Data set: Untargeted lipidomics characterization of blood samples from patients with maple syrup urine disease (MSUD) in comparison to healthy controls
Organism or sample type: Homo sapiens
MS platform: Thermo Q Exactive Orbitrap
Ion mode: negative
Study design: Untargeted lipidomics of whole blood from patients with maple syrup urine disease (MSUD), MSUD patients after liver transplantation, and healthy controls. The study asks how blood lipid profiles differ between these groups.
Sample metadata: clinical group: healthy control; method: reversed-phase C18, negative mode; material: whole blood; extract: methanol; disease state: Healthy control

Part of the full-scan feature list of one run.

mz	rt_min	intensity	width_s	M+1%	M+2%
194.9050	2.48	7.4e4	7	-	-
156.9799	2.48	7.3e4	34	-	-
672.1885	2.48	5.1e4	10	-	-
217.1074	2.48	4.2e4	12	-	-
461.3306	2.50	1.9e5	4	-	-
461.3636	2.50	1.6e5	5	33	-
445.2542	2.50	1.5e5	4	-	-
437.3641	2.50	1.2e5	5	-	-
656.4743	2.50	7.8e4	6	56	-
858.5134	2.50	6.7e4	8	-	-
548.4404	2.50	5.1e4	15	-	-
341.2056	2.50	3.8e4	8	-	-
191.1069	2.50	2.6e4	9	-	-
596.3936	2.52	1.6e5	5	-	-
313.0783	2.52	1.2e5	5	-	-
240.0589	2.52	3.4e4	6	-	-
505.3357	2.53	2.1e5	3	33	-
594.4144	2.53	1.3e5	3	-	-
886.5450	2.53	3.4e4	11	51	-
933.5349	2.53	2.0e4	4	-	-
466.3299	2.54	2.2e5	3	26	-
546.3179	2.54	7.7e4	3	-	-
888.5605	2.54	5.7e4	7	50	-
255.2216	2.54	5.5e4	7	-	-
277.1842	2.54	2.1e4	8	-	-
813.5117	2.54	1.9e4	8	-	-
255.2507	2.54	1.9e4	7	-	-
401.2904	2.54	1.9e4	3	-	-
127.0386	2.54	1.6e4	9	-	-
167.0703	2.54	1.4e4	6	-	-
351.2517	2.55	1.2e5	3	-	-
547.4374	2.55	9.2e4	14	-	-
599.5442	2.55	9.1e4	3	31	-
389.2684	2.55	7.1e4	3	-	-
452.3831	2.55	3.2e4	11	-	-
846.5503	2.55	2.4e4	3	-	-
313.1751	2.55	2.2e4	6	-	-
164.0706	2.55	2.2e4	8	-	-
788.5062	2.55	2.0e4	4	-	-
367.3217	2.55	2.0e4	6	-	-
149.0596	2.55	1.9e4	18	-	-
636.4481	2.55	1.9e4	5	-	-
315.1452	2.55	1.7e4	5	-	-
311.2229	2.55	1.5e4	8	-	-
347.0399	2.55	1.5e4	5	-	-
490.3303	2.56	1.6e5	3	29	-
719.8897	2.56	7.1e4	3	86	-
413.3639	2.56	4.3e4	3	-	-
890.5752	2.56	3.6e4	7	-	-
736.4775	2.56	3.2e4	2	-	-
481.3005	2.56	3.1e4	8	-	-
860.5265	2.56	2.4e4	4	-	-
884.5286	2.56	1.9e4	4	-	-
840.5025	2.56	1.9e4	7	-	-
343.9950	2.56	1.9e4	5	-	-
225.1490	2.56	1.6e4	4	-	-
172.1414	2.56	1.4e4	5	-	-
299.1865	2.56	1.2e4	4	-	-
357.2801	2.57	1.1e5	5	27	-
658.4902	2.57	6.5e4	7	42	-
617.4771	2.57	4.5e4	7	49	-
404.2674	2.57	3.3e4	4	-	-
580.3622	2.57	2.2e4	3	-	-
223.1698	2.57	1.9e4	3	-	-
457.3170	2.57	1.8e4	8	-	-
230.1393	2.57	1.6e4	4	-	-
590.4501	2.57	1.4e4	6	-	-
291.1996	2.57	1.1e4	3	-	-
360.1931	2.58	1.0e5	3	23	-
451.3797	2.58	9.9e4	14	-	-
429.3372	2.58	9.4e4	3	28	-
578.4872	2.58	7.5e4	24	-	-
383.3532	2.58	4.0e4	3	-	-
282.2448	2.58	3.1e4	2	-	-
355.3219	2.58	2.7e4	2	-	-
477.3584	2.58	2.1e4	2	-	-
227.0145	2.58	1.4e4	5	-	-
620.4298	2.58	6.2e4	3	39	-
590.3829	2.58	2.9e4	2	-	-
461.0149	2.58	2.0e4	5	-	-
214.1524	2.58	1.5e4	4	-	-
1095.6432	2.59	7.3e4	3	56	-
341.3061	2.59	3.5e4	3	-	-
403.3067	2.59	3.1e4	5	-	-
818.5198	2.59	2.7e4	4	75	-
431.3538	2.59	2.6e4	4	-	-
395.3530	2.59	2.5e4	6	-	-
465.0086	2.59	2.3e4	8	-	-
683.4741	2.59	2.1e4	2	-	-
489.3950	2.59	2.0e4	5	-	-
553.4836	2.59	1.5e4	5	-	-
209.1178	2.59	1.4e4	9	-	-
495.3152	2.60	1.6e5	3	30	-
515.4105	2.60	1.2e5	4	36	-
381.3374	2.60	4.1e4	8	-	-
713.8893	2.60	2.9e4	2	-	-
392.3090	2.60	2.0e4	7	-	-
441.3949	2.61	1.4e5	3	29	-
473.3061	2.61	6.4e4	3	-	-
429.0506	2.61	2.7e4	11	-	-
